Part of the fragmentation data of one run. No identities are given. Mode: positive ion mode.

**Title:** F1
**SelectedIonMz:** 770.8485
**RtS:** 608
# Product m/z|abundance
226.951|999
158.965|243
362.926|137
294.938|110
430.921|73
227.957|63
216.915|42
363.928|31
641.479|30
213.017|28
643.510|27
431.927|23
642.524|23
228.952|21
498.245|21
266.070|21
274.888|19
433.979|19
END

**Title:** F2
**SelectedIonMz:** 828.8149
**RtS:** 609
# Product m/z|abundance
226.951|999
216.925|433
352.896|231
218.917|203
158.964|186
200.952|166
420.876|152
294.932|132
430.911|105
270.969|104
284.914|104
336.930|100
422.887|84
227.945|73
362.920|70
286.901|68
556.852|63
269.984|55
END

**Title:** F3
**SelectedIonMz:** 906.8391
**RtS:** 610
# Product m/z|abundance
226.952|999
430.911|395
362.924|333
294.942|129
158.968|88
200.946|71
498.905|67
294.907|46
566.901|38
283.264|37
298.012|37
352.902|37
566.861|35
336.937|35
195.035|34
228.950|33
518.803|32
438.828|32
END

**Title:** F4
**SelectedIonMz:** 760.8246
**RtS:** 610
# Product m/z|abundance
226.954|999
216.924|574
218.920|256
352.898|207
158.967|181
200.956|164
420.879|163
354.888|140
270.973|124
757.604|77
758.595|69
362.917|68
294.925|64
135.002|63
261.153|52
184.067|51
336.911|51
265.958|49
END

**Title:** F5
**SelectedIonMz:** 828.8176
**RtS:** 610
# Product m/z|abundance
226.953|999
216.925|330
352.895|216
420.875|216
362.912|200
218.921|180
158.968|149
294.944|111
422.870|93
354.890|73
216.879|66
422.934|65
158.940|62
135.005|58
258.915|57
265.958|57
294.013|57
270.991|56
END

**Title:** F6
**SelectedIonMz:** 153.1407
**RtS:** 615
# Product m/z|abundance
153.138|999
125.107|92
97.078|69
112.092|50
END

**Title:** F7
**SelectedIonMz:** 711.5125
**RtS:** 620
# Product m/z|abundance
643.519|999
644.521|266
226.948|152
200.953|147
645.520|120
643.405|90
216.920|72
175.031|58
645.440|44
233.235|41
261.992|40
401.275|40
255.054|38
174.009|38
270.988|38
243.943|36
608.420|36
227.948|35
END

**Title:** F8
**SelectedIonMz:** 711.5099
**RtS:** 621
# Product m/z|abundance
643.527|999
644.537|413
200.952|277
226.946|170
645.542|132
158.968|108
216.921|99
643.423|95
244.977|69
107.972|64
135.001|64
643.245|64
437.170|63
643.371|56
643.330|47
327.222|43
160.975|41
641.518|41
END

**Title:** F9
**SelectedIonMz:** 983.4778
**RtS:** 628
# Product m/z|abundance
226.949|999
158.968|379
200.951|190
227.954|152
294.933|126
216.924|125
226.900|104
643.533|104
430.916|102
228.955|93
981.756|93
516.913|76
420.868|70
362.928|69
336.916|68
292.959|57
312.026|57
372.927|56
END

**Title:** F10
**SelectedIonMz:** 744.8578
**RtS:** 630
# Product m/z|abundance
200.953|999
270.975|343
226.954|201
404.915|146
336.929|144
158.965|141
135.006|119
683.480|103
678.607|95
362.931|64
269.988|61
318.197|58
713.535|56
239.079|54
203.037|54
741.689|54
266.967|52
474.967|50
END

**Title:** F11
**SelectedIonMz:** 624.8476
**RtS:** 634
# Product m/z|abundance
622.028|999
226.953|633
216.921|352
623.030|273
158.969|250
540.010|186
200.951|180
477.990|127
218.918|99
455.974|93
415.973|78
135.006|76
176.056|67
539.920|59
393.972|56
621.896|51
245.947|50
350.200|47
END

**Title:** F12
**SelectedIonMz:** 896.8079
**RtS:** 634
# Product m/z|abundance
226.952|999
216.919|237
352.901|215
200.950|206
420.893|203
420.859|197
294.943|145
158.967|124
270.977|120
362.921|119
227.967|111
422.880|106
227.942|104
336.929|88
488.883|84
218.920|79
354.821|66
430.884|66
END

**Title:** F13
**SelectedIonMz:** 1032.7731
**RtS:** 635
# Product m/z|abundance
226.950|999
216.925|231
226.914|217
352.896|201
430.911|200
420.889|195
362.912|158
488.872|113
692.741|106
556.852|105
158.967|87
422.847|84
491.956|81
270.972|67
243.946|64
162.051|63
420.810|62
692.849|62
END

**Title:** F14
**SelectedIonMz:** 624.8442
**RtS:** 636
# Product m/z|abundance
622.027|999
216.922|381
226.947|376
623.022|200
540.003|199
158.965|173
200.952|165
477.982|125
477.956|105
393.962|95
455.970|79
340.359|76
135.004|72
475.999|59
176.066|54
539.960|51
289.941|50
217.927|49
END

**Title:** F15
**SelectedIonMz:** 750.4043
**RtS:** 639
# Product m/z|abundance
709.377|999
711.377|518
710.379|515
712.377|281
226.950|257
216.924|115
709.246|76
711.274|73
158.964|57
270.974|45
200.958|37
362.937|37
711.226|32
693.334|28
226.920|27
696.343|26
712.265|25
218.922|25
END

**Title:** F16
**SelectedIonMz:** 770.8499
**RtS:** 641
# Product m/z|abundance
226.951|999
158.965|168
362.923|135
430.912|57
294.938|38
227.954|27
200.953|23
226.833|17
498.910|15
281.004|15
336.930|14
216.924|12
175.035|11
472.877|11
END

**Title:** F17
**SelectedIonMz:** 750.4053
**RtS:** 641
# Product m/z|abundance
709.379|999
711.381|558
710.379|387
712.357|139
712.387|120
709.259|107
226.958|99
270.976|75
135.006|66
158.963|63
216.921|57
750.410|56
709.192|51
710.239|40
200.960|39
710.290|38
713.379|35
270.941|34
END

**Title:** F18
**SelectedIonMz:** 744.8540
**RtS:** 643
# Product m/z|abundance
200.953|999
226.952|397
270.978|300
336.923|299
135.005|197
158.966|116
404.906|113
268.943|79
741.608|76
339.977|71
225.156|60
218.925|60
201.960|55
135.031|51
448.942|49
472.910|49
END

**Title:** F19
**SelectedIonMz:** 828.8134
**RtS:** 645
# Product m/z|abundance
226.952|999
216.923|336
352.897|245
420.886|168
158.965|163
218.924|154
362.920|117
294.942|95
270.978|77
329.224|72
336.927|72
422.897|72
200.945|67
227.950|65
226.897|63
286.979|57
243.946|54
228.955|53
END

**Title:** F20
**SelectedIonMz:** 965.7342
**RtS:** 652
# Product m/z|abundance
965.741|999
226.950|819
685.495|360
367.238|237
352.900|195
362.923|195
270.978|189
420.880|187
216.926|171
430.920|165
686.506|132
556.865|123
687.498|121
430.898|103
294.939|94
686.458|93
489.860|83
365.236|81
END

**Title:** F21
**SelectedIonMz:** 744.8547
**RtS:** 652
# Product m/z|abundance
200.954|999
270.977|346
226.949|238
336.932|221
135.002|221
472.909|79
270.928|79
176.059|68
362.932|67
404.908|58
158.931|56
268.952|55
343.993|51
265.941|50
148.081|49
201.997|48
158.970|47
338.962|47
END

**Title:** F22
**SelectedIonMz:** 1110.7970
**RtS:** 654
# Product m/z|abundance
226.950|999
430.914|684
362.918|544
498.892|313
566.890|313
702.862|180
634.874|146
158.965|138
200.957|92
227.962|88
502.857|88
336.929|78
566.803|75
270.983|70
967.741|70
298.027|68
363.938|68
630.949|68
END

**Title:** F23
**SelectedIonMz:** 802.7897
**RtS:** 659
# Product m/z|abundance
226.952|999
158.964|169
362.921|151
270.980|122
200.951|93
226.917|92
294.936|88
799.601|79
420.888|78
430.922|63
800.562|61
800.630|59
336.925|55
243.956|53
366.899|45
394.885|43
324.967|41
265.959|39
END

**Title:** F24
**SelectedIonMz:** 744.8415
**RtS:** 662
# Product m/z|abundance
200.951|999
270.983|393
135.001|300
226.952|269
336.921|228
404.908|197
269.988|151
158.965|62
336.862|62
742.627|58
311.005|58
268.845|53
202.941|52
268.938|52
335.198|52
741.504|52
184.073|49
505.274|49
END

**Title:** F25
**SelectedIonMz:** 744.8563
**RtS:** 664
# Product m/z|abundance
200.952|999
226.953|430
270.978|325
135.003|219
336.921|193
270.000|154
158.965|154
268.945|145
404.929|102
271.980|85
406.951|82
404.895|80
216.920|78
267.101|71
243.937|68
362.932|65
741.599|60
430.876|53
END

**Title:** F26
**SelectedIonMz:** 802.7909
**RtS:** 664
# Product m/z|abundance
226.951|999
158.965|309
200.952|207
799.609|187
226.920|170
800.605|161
430.913|154
362.930|120
225.112|112
270.985|112
226.114|74
737.601|73
409.034|53
243.944|50
440.867|50
163.000|48
176.072|46
153.096|45
END

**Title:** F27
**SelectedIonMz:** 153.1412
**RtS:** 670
# Product m/z|abundance
153.140|999
111.093|112
125.109|84
96.080|69
97.071|69
123.083|43
END

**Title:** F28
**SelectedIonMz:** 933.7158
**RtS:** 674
# Product m/z|abundance
933.719|999
335.218|505
931.705|388
226.951|382
653.455|248
333.201|156
651.458|126
158.971|116
621.486|80
599.492|70
336.224|68
294.948|66
135.004|58
362.916|58
931.802|55
288.163|53
930.720|47
931.542|47
END

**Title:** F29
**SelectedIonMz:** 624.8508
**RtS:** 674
# Product m/z|abundance
622.027|999
226.952|311
539.999|156
158.969|124
623.029|105
216.924|105
413.974|93
475.996|93
477.989|92
477.962|84
135.005|72
415.978|69
621.904|59
393.962|51
340.346|50
311.288|47
123.999|45
200.953|45
END

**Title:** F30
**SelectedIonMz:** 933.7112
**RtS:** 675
# Product m/z|abundance
933.718|999
931.707|395
226.950|289
335.218|267
653.471|186
336.222|133
654.482|114
333.198|107
362.923|95
430.917|80
158.964|78
651.438|77
931.552|72
653.416|67
652.473|64
200.957|58
270.965|53
655.482|44
END

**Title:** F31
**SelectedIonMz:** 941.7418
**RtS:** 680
# Product m/z|abundance
226.953|999
941.738|384
367.237|177
362.927|166
294.936|148
430.910|139
158.968|126
431.913|87
939.729|80
135.002|76
270.976|75
326.943|73
336.919|69
362.852|68
498.903|62
396.939|61
362.884|60
463.936|59
END

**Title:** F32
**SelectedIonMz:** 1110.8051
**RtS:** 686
# Product m/z|abundance
430.915|999
226.953|761
362.933|693
566.881|380
498.899|289
634.889|237
702.860|216
270.993|144
770.844|127
294.940|108
158.968|94
702.792|81
431.878|80
498.853|79
226.908|78
431.915|76
773.903|76
770.750|72
END

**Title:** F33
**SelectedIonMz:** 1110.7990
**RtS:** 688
# Product m/z|abundance
430.914|999
226.954|810
362.914|447
566.889|430
634.879|242
226.927|181
498.902|174
158.967|169
702.866|164
432.931|125
294.937|124
294.914|90
499.893|84
567.894|83
431.928|79
635.880|74
770.823|68
562.027|64
END

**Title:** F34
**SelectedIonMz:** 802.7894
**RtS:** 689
# Product m/z|abundance
226.953|999
158.967|279
362.924|208
226.889|92
430.929|89
270.974|77
176.071|66
184.075|66
414.831|63
256.967|62
799.616|62
396.912|60
465.214|55
294.940|54
296.913|51
392.875|50
120.990|49
419.996|49
END

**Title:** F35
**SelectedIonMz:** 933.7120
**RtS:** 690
# Product m/z|abundance
933.714|999
845.630|568
931.713|439
226.951|317
335.223|315
915.709|312
846.628|233
916.704|230
653.472|219
654.476|187
333.200|164
362.935|149
680.490|148
917.713|146
764.587|141
847.625|137
317.213|131
599.507|131
END

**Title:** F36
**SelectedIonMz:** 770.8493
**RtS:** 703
# Product m/z|abundance
226.951|999
158.964|166
362.922|158
430.910|49
294.935|39
162.052|24
227.952|22
228.959|19
362.865|19
135.005|16
363.935|14
566.898|14
706.618|13
296.002|12
342.035|12
349.216|11
366.016|11
295.952|11
END

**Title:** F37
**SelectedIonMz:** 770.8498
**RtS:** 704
# Product m/z|abundance
226.952|999
158.964|228
362.927|161
430.911|58
294.942|40
227.956|27
200.952|22
362.860|18
135.000|15
184.074|14
265.964|13
363.935|13
310.937|11
519.354|10
END

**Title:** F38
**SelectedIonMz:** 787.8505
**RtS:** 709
# Product m/z|abundance
226.952|999
243.941|229
158.965|179
243.914|123
313.039|114
447.915|100
312.039|95
294.913|86
311.937|74
270.977|72
312.984|71
362.935|70
134.993|66
244.973|57
239.122|54
379.922|51
445.972|50
314.873|50
END

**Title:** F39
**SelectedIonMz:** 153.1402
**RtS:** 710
# Product m/z|abundance
153.140|999
125.112|143
98.086|80
123.097|48
138.121|36
END

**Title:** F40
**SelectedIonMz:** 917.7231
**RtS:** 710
# Product m/z|abundance
917.725|999
226.946|329
637.483|199
847.648|180
622.473|114
319.226|104
599.496|97
362.934|90
228.960|80
638.463|78
430.884|77
915.747|77
158.972|74
640.302|74
715.007|68
561.498|65
227.955|65
226.815|61
END

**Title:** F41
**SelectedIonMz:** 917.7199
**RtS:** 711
# Product m/z|abundance
917.724|999
226.946|318
637.480|176
158.965|166
638.482|146
319.222|127
362.922|109
621.477|83
637.403|75
622.504|74
242.936|70
848.647|67
915.720|64
914.689|63
437.169|61
498.908|56
847.582|56
399.014|55
END

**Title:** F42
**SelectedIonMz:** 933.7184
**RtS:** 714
# Product m/z|abundance
933.720|999
226.952|978
805.583|384
653.479|362
362.925|327
430.912|304
335.218|287
333.210|241
806.590|227
653.445|212
931.775|170
243.947|167
158.966|164
270.977|153
227.948|152
655.450|152
655.496|149
653.400|134
END

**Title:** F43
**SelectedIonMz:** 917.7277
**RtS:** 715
# Product m/z|abundance
917.720|999
637.480|308
319.222|193
226.954|97
638.484|88
621.497|68
599.504|59
597.478|45
320.229|42
135.006|39
294.923|33
639.461|30
308.955|27
311.949|25
362.924|25
119.088|23
135.116|23
847.647|21
END

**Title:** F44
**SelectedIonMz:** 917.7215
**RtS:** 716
# Product m/z|abundance
917.726|999
637.483|233
319.224|161
226.950|114
638.500|74
638.458|66
621.485|44
599.495|41
362.926|36
915.716|36
622.490|34
158.966|32
639.499|32
320.210|28
163.150|26
597.490|26
301.214|22
913.753|21
END

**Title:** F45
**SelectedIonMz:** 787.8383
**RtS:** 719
# Product m/z|abundance
226.953|999
243.944|316
158.961|208
362.926|132
362.907|129
312.043|129
270.982|126
176.066|111
226.912|102
311.923|101
200.940|97
244.979|96
294.933|92
379.910|92
380.941|75
175.041|74
430.913|71
309.900|67
END

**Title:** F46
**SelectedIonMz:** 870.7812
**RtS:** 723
# Product m/z|abundance
226.952|999
430.908|293
158.965|222
294.928|165
362.901|159
227.953|84
270.971|79
176.048|76
327.059|58
107.958|55
336.916|54
200.956|52
288.147|52
464.885|52
256.927|50
326.905|50
324.837|48
393.884|48
END

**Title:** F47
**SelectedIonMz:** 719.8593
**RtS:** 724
# Product m/z|abundance
226.953|999
158.968|446
243.946|270
226.907|114
107.967|84
294.948|83
176.067|76
135.006|74
244.957|64
244.982|63
200.952|62
162.044|55
717.602|52
380.952|48
343.197|48
END

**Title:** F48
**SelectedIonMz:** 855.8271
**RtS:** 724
# Product m/z|abundance
226.950|999
243.940|241
362.921|186
430.911|121
270.978|118
158.962|115
447.904|93
294.938|86
311.927|64
294.890|62
311.966|59
311.002|56
243.872|51
446.913|50
853.689|48
505.874|48
200.953|47
311.887|47
END

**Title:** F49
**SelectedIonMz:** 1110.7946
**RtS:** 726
# Product m/z|abundance
226.952|999
430.909|891
362.929|471
498.884|227
702.869|200
566.881|179
200.950|117
634.855|102
294.939|91
838.843|82
566.808|71
158.962|70
134.998|58
431.919|55
488.864|53
635.860|51
294.896|50
634.779|48
END

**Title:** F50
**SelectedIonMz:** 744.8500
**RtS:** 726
# Product m/z|abundance
200.953|999
226.946|340
270.978|276
336.926|275
158.967|144
135.002|81
243.942|75
337.926|65
216.920|61
472.903|61
271.964|60
278.942|59
134.023|55
404.902|55
201.955|52
268.940|46
336.872|41
496.918|40
END

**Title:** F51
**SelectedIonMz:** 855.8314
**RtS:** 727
# Product m/z|abundance
226.951|999
243.939|229
158.964|213
200.948|170
294.932|151
362.924|147
174.954|142
216.925|101
447.910|99
162.053|81
379.913|81
311.913|73
310.927|71
244.979|61
311.875|60
404.902|58
498.873|57
446.907|56
END

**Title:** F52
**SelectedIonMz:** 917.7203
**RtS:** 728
# Product m/z|abundance
917.730|999
226.951|562
915.710|372
430.919|211
158.968|191
637.459|180
915.638|178
635.464|164
336.931|147
243.943|125
317.214|119
319.228|116
362.910|101
396.889|95
216.925|93
353.906|91
472.902|91
597.510|90
END

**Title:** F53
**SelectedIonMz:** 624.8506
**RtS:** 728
# Product m/z|abundance
622.034|999
200.952|278
226.950|259
623.028|214
540.001|174
158.963|143
216.922|126
218.919|92
477.996|72
393.965|57
475.994|51
353.923|46
455.988|46
621.882|44
158.936|42
557.989|41
541.022|39
135.007|37
END

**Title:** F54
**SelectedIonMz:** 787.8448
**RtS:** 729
# Product m/z|abundance
226.952|999
184.075|335
243.940|285
158.967|278
200.953|177
244.981|148
310.923|142
175.954|134
362.926|134
200.937|119
135.008|105
378.914|104
242.938|78
216.915|73
326.906|65
270.978|61
379.916|61
186.067|58
END

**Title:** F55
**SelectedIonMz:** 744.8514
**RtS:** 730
# Product m/z|abundance
200.952|999
336.927|408
226.948|311
184.073|238
268.951|133
158.967|126
268.924|71
472.904|66
249.907|63
135.000|58
404.930|56
134.987|55
270.968|52
201.962|48
385.884|46
218.917|43
326.863|41
582.805|39
END

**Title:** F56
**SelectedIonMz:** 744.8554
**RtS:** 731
# Product m/z|abundance
200.951|999
336.923|814
226.950|332
404.907|327
472.896|173
430.911|98
158.967|89
268.939|87
184.071|79
270.948|75
337.920|71
270.975|70
216.929|66
540.894|58
544.269|53
336.856|41
333.886|39
498.853|37
END

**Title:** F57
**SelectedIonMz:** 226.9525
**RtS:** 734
# Product m/z|abundance
162.995|999
164.995|186
172.980|123
174.994|64
172.100|53
108.975|52
168.145|47
END

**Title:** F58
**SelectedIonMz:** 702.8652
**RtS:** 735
# Product m/z|abundance
226.952|999
158.965|189
362.927|116
430.915|51
294.943|34
227.955|33
498.902|17
228.959|13
END

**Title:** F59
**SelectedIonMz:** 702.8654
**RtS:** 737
# Product m/z|abundance
226.952|999
158.966|223
362.927|126
430.906|45
294.936|38
227.951|36
228.954|17
184.072|13
END

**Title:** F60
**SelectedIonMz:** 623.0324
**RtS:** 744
# Product m/z|abundance
540.005|999
623.029|851
477.991|379
558.016|325
475.997|236
455.982|175
393.973|171
541.012|135
415.974|128
457.977|117
351.962|93
413.980|92
287.947|77
331.954|75
395.964|71
289.945|63
354.946|57
290.921|47
END

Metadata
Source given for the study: animalia
Instrument: maXis
Preparation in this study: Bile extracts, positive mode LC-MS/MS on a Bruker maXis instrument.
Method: positive mode LC-MS/MS, maXis
Material: bile
Data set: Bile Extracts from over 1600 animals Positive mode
